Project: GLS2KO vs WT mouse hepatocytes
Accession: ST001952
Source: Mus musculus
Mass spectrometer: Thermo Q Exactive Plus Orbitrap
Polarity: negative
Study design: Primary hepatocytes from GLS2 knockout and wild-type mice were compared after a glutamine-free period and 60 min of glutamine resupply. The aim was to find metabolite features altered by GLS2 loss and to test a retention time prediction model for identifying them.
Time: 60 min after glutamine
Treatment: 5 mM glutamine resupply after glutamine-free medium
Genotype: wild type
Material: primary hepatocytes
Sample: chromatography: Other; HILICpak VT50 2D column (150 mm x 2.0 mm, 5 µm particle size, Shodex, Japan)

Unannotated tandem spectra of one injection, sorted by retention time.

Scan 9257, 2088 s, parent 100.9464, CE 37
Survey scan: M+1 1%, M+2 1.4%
53.0899=263
63.1725=286
71.2893=665
78.7186=297
100.9464=10000

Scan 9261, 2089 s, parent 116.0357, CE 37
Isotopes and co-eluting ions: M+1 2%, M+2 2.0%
50.7881=7485
55.7939=7715
72.3798=10000
83.2876=6562
103.6177=6543

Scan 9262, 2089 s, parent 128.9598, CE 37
58.4447=9502
59.3805=10000
65.7438=9692
71.7082=9204

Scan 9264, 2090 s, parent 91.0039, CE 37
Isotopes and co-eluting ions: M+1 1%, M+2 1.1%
51.6395=10000
61.5817=9839
72.9915=9810
88.4364=9473

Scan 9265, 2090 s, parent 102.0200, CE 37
59.3047=5493
71.1917=7349
72.8225=10000
87.6265=5317
93.0504=5283

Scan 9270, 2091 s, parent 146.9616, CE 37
56.8255=10000

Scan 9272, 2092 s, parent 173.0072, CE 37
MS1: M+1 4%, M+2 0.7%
75.0089=10000
105.9501=275
154.9476=4915

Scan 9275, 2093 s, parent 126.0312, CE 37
54.6612=7256
64.7095=8599
66.8306=6440
72.5634=10000
97.8562=8584
122.6024=8091

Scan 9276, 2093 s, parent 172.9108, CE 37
75.0090=10000
129.0737=342
154.9478=5454

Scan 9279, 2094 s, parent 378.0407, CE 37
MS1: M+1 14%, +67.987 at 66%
101.9939=7373
102.0565=9912
103.1165=7480
112.9862=10000
193.0223=7573
193.0836=6450
238.1269=6230

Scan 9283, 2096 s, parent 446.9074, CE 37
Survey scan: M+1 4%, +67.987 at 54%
57.9763=1031
123.0647=1115
146.9617=4390
174.9569=10000
242.9444=2188
293.1258=1122

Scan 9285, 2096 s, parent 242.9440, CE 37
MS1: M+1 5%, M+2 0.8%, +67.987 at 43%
70.9691=2067
70.9733=863
118.9667=2290
146.9617=5454
170.0451=410
174.9566=10000

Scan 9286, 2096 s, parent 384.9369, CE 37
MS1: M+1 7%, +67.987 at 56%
50.8876=732
52.5652=784
57.3809=802
59.8516=781
66.3343=869
71.6351=792
72.6852=1316
97.4670=1072
112.9860=10000

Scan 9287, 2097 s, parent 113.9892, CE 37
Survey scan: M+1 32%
62.7314=10000
63.7085=7681
103.5535=7603

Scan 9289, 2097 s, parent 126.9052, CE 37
126.9055=10000

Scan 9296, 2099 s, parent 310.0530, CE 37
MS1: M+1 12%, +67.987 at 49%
76.9244=5254
95.1156=5400
102.0566=9849
127.8727=5962
172.1027=5977
174.0269=7295
174.0787=10000

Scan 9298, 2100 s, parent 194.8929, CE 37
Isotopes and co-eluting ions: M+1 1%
126.9052=10000
194.8933=360

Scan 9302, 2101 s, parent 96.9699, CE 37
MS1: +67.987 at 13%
59.3990=1213
78.9592=10000
91.1565=1067
92.6051=992

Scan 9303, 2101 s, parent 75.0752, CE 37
72.9933=10000

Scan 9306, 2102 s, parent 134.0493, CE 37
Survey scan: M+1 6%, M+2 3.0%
66.2661=383
69.3653=415
72.2876=820
83.6338=452
86.2649=380
88.3328=456
89.5848=431
104.3644=427
107.0365=2340
134.0477=10000

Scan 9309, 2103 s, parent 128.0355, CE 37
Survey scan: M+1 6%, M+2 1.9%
60.0682=997
72.4350=1207
128.0362=10000

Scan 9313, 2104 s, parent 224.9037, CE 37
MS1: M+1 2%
126.9053=10000
224.9038=305

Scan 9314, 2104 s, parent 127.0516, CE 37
126.9054=10000

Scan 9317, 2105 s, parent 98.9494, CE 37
53.5051=103
62.8592=112
79.4526=122
82.9543=204
98.9493=10000

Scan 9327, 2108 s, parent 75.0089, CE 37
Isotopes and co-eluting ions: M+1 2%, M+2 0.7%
72.9933=626
75.0089=10000

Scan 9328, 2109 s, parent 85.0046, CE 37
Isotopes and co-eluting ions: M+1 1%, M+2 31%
68.8047=5103
69.5269=4702
70.8914=4929
85.0046=10000

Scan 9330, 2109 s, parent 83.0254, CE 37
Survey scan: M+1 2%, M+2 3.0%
73.6687=2734
83.0254=10000

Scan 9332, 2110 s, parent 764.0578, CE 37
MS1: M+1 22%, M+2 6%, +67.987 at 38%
78.9592=10000
111.1217=1786
158.9253=2734
161.9379=1727
429.9959=3333

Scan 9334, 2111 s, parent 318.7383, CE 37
126.9057=1504
133.0993=673
135.9271=680
318.7394=10000

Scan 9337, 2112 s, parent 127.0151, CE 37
126.9054=10000

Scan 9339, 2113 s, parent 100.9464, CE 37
54.4865=305
56.5996=327
61.4219=301
64.8377=292
73.0206=414
78.2438=293
100.9463=10000

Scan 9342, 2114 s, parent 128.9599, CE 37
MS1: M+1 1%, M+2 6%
66.6842=3491
69.0296=3879
71.2847=10000
76.4606=3408
83.6000=3550
86.6970=4045
91.0997=3796
93.3614=4980
123.6335=3721

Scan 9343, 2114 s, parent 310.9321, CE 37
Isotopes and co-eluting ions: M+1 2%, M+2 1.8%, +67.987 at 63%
56.2243=781
63.1790=1036
63.8045=790
98.1660=818
125.2810=921
146.9613=1798
152.5736=964
174.9562=10000
177.0845=769
178.3355=914

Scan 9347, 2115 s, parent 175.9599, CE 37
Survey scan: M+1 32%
57.7042=2059
67.7801=2261
91.1362=2297
146.9614=3247
147.9656=10000
157.3441=2522

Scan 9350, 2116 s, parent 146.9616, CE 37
57.1725=8872
117.0661=8550
135.5338=10000

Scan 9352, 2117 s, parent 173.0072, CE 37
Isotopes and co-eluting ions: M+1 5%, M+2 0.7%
72.8205=215
75.0090=10000
154.9481=4146

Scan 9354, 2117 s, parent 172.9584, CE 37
71.3226=201
75.0090=10000
87.2852=237
99.4688=252
154.9479=3958
172.9586=360

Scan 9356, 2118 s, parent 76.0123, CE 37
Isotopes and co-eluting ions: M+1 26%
66.2421=1642
67.2565=1548
70.9892=9072
76.0123=10000

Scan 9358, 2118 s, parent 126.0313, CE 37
56.7821=7114
57.5703=7422
126.0322=10000

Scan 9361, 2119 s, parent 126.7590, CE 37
126.9054=10000

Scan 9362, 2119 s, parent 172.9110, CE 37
63.0033=209
75.0089=10000
154.9477=3445

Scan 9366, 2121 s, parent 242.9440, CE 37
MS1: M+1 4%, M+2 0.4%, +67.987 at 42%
113.9940=510
118.9665=1940
146.9615=5410
174.9569=10000

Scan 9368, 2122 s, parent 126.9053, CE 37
126.9054=10000

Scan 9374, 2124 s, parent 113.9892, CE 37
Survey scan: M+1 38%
81.2401=10000
84.3111=9365
86.7043=9546
94.0001=9248

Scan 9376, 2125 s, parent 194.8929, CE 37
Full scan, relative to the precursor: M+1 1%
126.9054=10000
194.8930=287

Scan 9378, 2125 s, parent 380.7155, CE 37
126.9056=10000
129.1685=557
158.0795=453
163.1286=540
380.7200=652

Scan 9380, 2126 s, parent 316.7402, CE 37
71.0987=195
112.9860=1838
126.9055=2473
316.7404=10000

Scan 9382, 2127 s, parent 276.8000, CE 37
126.9054=10000
276.8003=7866

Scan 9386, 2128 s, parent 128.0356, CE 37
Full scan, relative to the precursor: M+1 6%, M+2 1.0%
60.5240=1256
63.1922=1400
63.5696=1252
70.5414=1270
72.2848=1866
72.2882=1310
73.8118=1387
128.0357=10000

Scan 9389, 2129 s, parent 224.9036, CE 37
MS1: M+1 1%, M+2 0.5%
126.9054=10000
224.9034=288

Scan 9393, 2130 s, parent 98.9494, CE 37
66.3655=138
71.5005=155
72.1259=229
82.9543=173
98.9493=10000

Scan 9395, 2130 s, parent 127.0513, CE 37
126.9054=10000
127.0516=61

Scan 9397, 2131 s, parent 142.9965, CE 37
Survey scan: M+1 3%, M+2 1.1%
75.0089=10000
96.0361=626
116.0352=706
124.9588=748

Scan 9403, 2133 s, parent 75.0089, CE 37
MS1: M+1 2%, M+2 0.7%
72.9933=804
75.0090=10000

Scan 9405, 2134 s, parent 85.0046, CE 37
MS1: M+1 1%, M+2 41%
63.2130=5952
85.0047=10000

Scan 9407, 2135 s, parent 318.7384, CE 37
126.9054=818
151.1449=425
153.0758=424
191.8974=489
318.7390=10000

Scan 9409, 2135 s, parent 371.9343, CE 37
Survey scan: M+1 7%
51.6199=1262
63.1758=1312
72.9685=1331
75.2518=1281
126.9055=10000
134.8127=1564
158.7327=1661
189.3804=1560
226.6147=1346
360.7957=1478

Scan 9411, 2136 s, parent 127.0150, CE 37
126.9055=10000

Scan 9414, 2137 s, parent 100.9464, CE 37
50.9980=507
63.9084=470
68.9984=521
73.0217=487
100.9465=10000

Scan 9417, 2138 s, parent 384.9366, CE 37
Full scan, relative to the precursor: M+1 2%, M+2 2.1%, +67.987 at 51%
94.0382=1072
112.9857=10000
151.1721=1097
219.2780=1046

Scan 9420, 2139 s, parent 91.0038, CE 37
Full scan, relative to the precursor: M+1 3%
54.4967=1508
58.4664=1646
71.2850=10000
71.2884=1550
76.8589=1759
77.3200=1428
85.3736=1820

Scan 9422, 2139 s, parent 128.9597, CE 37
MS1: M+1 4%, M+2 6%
52.7192=8645
59.3273=10000
76.4155=9629
106.9644=9718

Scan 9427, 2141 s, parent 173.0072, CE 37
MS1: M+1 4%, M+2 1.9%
70.0459=300
72.0824=344
72.0857=310
75.0090=10000
154.9479=6509

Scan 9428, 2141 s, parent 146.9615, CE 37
116.4202=10000
122.6419=9849

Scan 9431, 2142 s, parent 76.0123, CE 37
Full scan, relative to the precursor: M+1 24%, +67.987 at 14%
64.8781=2427
70.4472=2218
72.8192=3154
76.0124=10000

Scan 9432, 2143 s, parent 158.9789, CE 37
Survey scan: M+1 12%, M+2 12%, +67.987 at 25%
50.4555=1112
59.2613=1100
74.1262=1122
76.2926=1283
102.9890=2786
116.4282=1215
123.2128=1570
130.9839=10000
136.2436=1128
146.9451=1050

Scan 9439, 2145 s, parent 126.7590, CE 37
126.9054=10000

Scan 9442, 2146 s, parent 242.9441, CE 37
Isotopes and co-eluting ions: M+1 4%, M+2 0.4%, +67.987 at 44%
102.1114=486
113.9738=487
118.9668=2747
146.9614=5483
165.1152=505
174.9567=10000

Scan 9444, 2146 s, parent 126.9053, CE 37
126.9053=10000

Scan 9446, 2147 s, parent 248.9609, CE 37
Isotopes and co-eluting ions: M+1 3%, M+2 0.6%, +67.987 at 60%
57.8363=688
63.7915=705
69.5626=641
71.6821=1617
71.6858=941
81.1981=671
112.9862=10000

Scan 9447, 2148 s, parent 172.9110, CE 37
75.0089=10000
76.7327=273
83.5121=298
118.2144=267
154.9479=5889

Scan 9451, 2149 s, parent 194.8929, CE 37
126.9053=10000
194.8935=424

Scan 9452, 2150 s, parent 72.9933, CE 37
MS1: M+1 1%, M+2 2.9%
71.7607=10000

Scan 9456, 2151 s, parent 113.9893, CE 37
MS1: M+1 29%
61.3218=8750
69.1390=10000

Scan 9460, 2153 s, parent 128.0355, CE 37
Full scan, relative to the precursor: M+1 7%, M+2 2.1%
56.9763=1797
66.5670=1953
69.6911=1963
71.7418=8242
95.6698=1963
128.0356=10000

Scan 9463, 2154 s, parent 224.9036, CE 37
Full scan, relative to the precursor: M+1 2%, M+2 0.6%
126.9053=10000

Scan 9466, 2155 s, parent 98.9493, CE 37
52.9213=218
71.7870=254
72.6116=315
72.6151=355
73.2832=249
82.9545=298
98.9493=10000

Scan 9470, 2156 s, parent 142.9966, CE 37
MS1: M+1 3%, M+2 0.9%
52.1637=585
66.9131=587
68.4089=613
72.1271=1361
75.0090=10000
90.2124=516

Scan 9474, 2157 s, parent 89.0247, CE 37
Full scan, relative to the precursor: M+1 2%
86.4832=1702
89.0249=10000

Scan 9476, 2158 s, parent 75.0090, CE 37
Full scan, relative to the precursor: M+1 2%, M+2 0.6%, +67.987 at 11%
72.9934=624
75.0091=10000

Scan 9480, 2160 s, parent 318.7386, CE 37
74.0894=303
126.9052=2292
187.0126=315
199.2532=277
297.0827=354
318.7387=10000

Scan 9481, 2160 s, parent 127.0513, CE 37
126.9054=10000

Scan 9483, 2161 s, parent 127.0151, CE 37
126.9053=10000

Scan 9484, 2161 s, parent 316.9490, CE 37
112.9862=6110
126.9054=10000
258.7079=438

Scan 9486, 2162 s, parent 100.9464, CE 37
53.4239=695
54.9893=722
57.6153=751
87.5769=776
88.8904=793
100.9464=10000

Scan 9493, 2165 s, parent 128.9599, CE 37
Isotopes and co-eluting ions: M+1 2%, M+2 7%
62.5420=1552
71.2855=10000
115.5290=1614

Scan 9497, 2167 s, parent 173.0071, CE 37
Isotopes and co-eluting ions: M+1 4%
71.8960=243
71.8994=430
75.0090=10000
154.9480=4116

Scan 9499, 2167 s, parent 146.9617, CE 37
52.7671=8027
52.8620=9531
54.8094=8633
55.8592=9629
63.4461=9341
63.6802=8521
104.9984=10000
110.5937=8618
128.5310=9155

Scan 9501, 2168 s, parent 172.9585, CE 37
75.0089=10000
154.9477=3950
172.9583=347

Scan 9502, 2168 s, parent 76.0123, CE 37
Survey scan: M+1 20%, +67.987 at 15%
51.8998=1704
52.9772=1655
72.2072=3765
72.4848=1720
76.0123=10000

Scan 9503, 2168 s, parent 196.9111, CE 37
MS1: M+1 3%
61.6588=680
95.1719=749
95.6378=648
115.0980=738
126.9054=10000
137.1917=741
170.7063=759
196.9117=786

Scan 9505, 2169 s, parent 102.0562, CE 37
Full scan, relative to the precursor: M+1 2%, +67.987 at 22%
58.2681=1455
62.5485=1315
70.9886=10000
72.7238=1451
87.1370=1476
88.0369=1764
93.5316=1512
102.0563=1790

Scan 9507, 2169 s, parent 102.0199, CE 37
53.1233=8364
54.4244=8604
61.3605=8730
78.5437=10000

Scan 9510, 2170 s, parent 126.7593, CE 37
126.9055=10000

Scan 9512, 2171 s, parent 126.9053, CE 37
126.9054=10000

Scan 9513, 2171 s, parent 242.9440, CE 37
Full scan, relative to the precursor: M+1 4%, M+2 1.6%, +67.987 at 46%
114.9185=612
118.9668=3354
146.9617=6079
148.0220=641
168.9704=549
174.9565=10000

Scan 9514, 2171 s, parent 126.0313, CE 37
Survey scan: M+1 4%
51.8644=9512
59.8875=8442
75.4202=10000
75.8606=9849
79.3851=8726

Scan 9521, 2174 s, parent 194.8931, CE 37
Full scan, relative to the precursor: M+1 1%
126.9054=10000

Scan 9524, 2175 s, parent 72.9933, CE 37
64.3590=8442
72.9935=10000

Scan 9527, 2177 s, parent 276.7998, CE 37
70.9810=604
70.9852=1609
126.9054=10000
276.7999=7754
